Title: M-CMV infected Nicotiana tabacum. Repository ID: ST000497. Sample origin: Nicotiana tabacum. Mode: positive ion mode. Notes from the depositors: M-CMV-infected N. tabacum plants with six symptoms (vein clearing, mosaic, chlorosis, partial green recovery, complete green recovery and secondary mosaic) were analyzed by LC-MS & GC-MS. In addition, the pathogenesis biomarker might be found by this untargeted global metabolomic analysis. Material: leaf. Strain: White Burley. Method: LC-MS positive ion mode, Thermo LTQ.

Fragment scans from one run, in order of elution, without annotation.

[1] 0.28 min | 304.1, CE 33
198.5:3%,199.2:16%,285.4:3%,286.2:11%,286.8:100%

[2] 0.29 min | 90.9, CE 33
61.9:3%,72.9:7%,73.9:3%,90.9:100%

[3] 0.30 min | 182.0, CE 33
132.9:48%,134.0:100%,135.0:40%,136.0:5%,162.0:4%,163.2:9%,163.9:22%,165.0:3%

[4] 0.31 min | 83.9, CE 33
83.1:11%,83.9:100%

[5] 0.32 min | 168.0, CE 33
83.9:4%,84.8:2%,120.9:28%,122.0:16%,123.0:8%,125.1:3%,131.9:4%,134.9:6%,138.9:8%,140.0:19%,149.1:33%,149.9:100%,151.1:54%,167.9:4%

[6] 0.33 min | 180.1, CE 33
123.1:4%,132.1:12%,133.1:74%,134.0:98%,135.1:25%,146.8:4%,151.1:6%,152.1:3%,161.0:12%,162.0:17%,163.0:100%,180.2:4%

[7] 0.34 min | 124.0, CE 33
67.9:8%,107.0:100%,123.9:52%

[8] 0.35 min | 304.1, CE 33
199.1:19%,286.1:12%,286.8:100%

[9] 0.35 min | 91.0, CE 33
61.9:4%,72.9:9%,73.8:4%,91.0:100%

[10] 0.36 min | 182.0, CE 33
133.0:47%,134.0:100%,135.0:42%,135.9:5%,161.9:3%,163.2:8%,163.9:21%,165.0:4%

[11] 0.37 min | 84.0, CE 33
82.9:7%,83.9:100%

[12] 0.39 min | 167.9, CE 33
83.9:3%,85.0:4%,107.0:4%,109.1:2%,111.0:2%,120.4:5%,121.1:45%,122.0:18%,123.0:9%,124.9:4%,126.0:3%,129.8:2%,131.0:3%,132.0:5%,134.9:8%,136.0:4%,139.1:16%,140.1:25%,149.1:47%,149.9:100%,151.0:67%,168.1:5%

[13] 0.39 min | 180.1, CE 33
123.0:6%,131.9:9%,133.0:80%,133.9:100%,135.1:27%,146.8:5%,148.0:2%,150.9:8%,151.8:3%,160.9:18%,162.0:21%,163.0:99%,180.1:3%

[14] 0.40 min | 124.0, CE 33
67.7:8%,94.9:3%,105.9:4%,106.9:100%,123.9:61%

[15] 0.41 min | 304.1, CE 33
111.0:2%,199.1:19%,285.2:2%,286.2:11%,286.9:100%

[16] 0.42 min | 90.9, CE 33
61.0:1%,61.9:5%,73.0:6%,73.9:2%,90.9:100%

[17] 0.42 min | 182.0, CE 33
133.0:49%,134.1:100%,135.1:38%,136.1:6%,162.0:4%,163.2:10%,163.9:20%,165.1:4%

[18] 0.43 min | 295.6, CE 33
163.1:3%,166.9:3%,193.2:5%,206.9:4%,211.1:4%,212.0:11%,221.2:2%,229.6:2%,235.2:4%,238.6:7%,241.3:3%,249.1:12%,250.3:3%,251.0:5%,252.1:3%,254.7:2%,259.1:7%,261.2:3%,262.8:59%,264.0:14%,267.0:11%,267.7:3%,275.4:2%,276.9:96%,278.0:35%,279.1:11%,280.8:100%,281.9:12%,295.6:5%

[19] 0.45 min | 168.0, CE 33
84.0:3%,84.9:2%,106.9:3%,121.0:28%,122.0:14%,123.1:6%,125.0:2%,130.1:3%,131.0:3%,131.9:3%,134.9:6%,138.8:12%,140.0:21%,141.1:2%,148.4:2%,149.1:36%,150.0:100%,151.0:63%,168.0:3%

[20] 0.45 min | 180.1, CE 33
123.0:2%,132.1:12%,133.1:73%,134.1:84%,135.0:23%,137.2:2%,147.0:4%,147.9:2%,151.0:6%,152.0:4%,161.0:17%,162.0:23%,163.1:100%,180.0:3%

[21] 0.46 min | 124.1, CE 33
67.9:8%,107.0:100%,123.9:58%

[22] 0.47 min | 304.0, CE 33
111.1:3%,199.2:24%,286.3:27%,287.0:100%

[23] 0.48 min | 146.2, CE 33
57.9:3%,71.9:44%,74.8:24%,112.0:13%,127.0:2%,129.0:100%,146.1:8%

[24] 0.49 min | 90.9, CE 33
62.0:5%,72.8:11%,90.9:100%

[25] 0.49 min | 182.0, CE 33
133.1:52%,134.0:100%,135.0:40%,136.1:5%,148.9:3%,162.1:4%,163.3:10%,163.9:24%,165.0:3%

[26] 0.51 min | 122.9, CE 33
104.8:100%,123.0:40%

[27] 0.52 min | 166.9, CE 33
121.1:3%,134.9:5%,148.7:100%,167.0:5%

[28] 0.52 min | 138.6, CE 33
57.0:2%,68.9:10%,80.9:3%,82.9:7%,92.8:50%,94.0:6%,95.0:17%,96.9:13%,100.8:4%,108.9:3%,110.0:6%,111.1:18%,119.8:28%,120.9:100%,121.9:3%,126.8:3%,128.1:3%,129.6:26%,130.6:3%,132.5:5%

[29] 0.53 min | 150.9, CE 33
132.8:100%,150.9:6%

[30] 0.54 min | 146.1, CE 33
58.0:3%,71.8:47%,74.8:26%,112.0:14%,115.0:4%,129.0:100%,146.1:5%
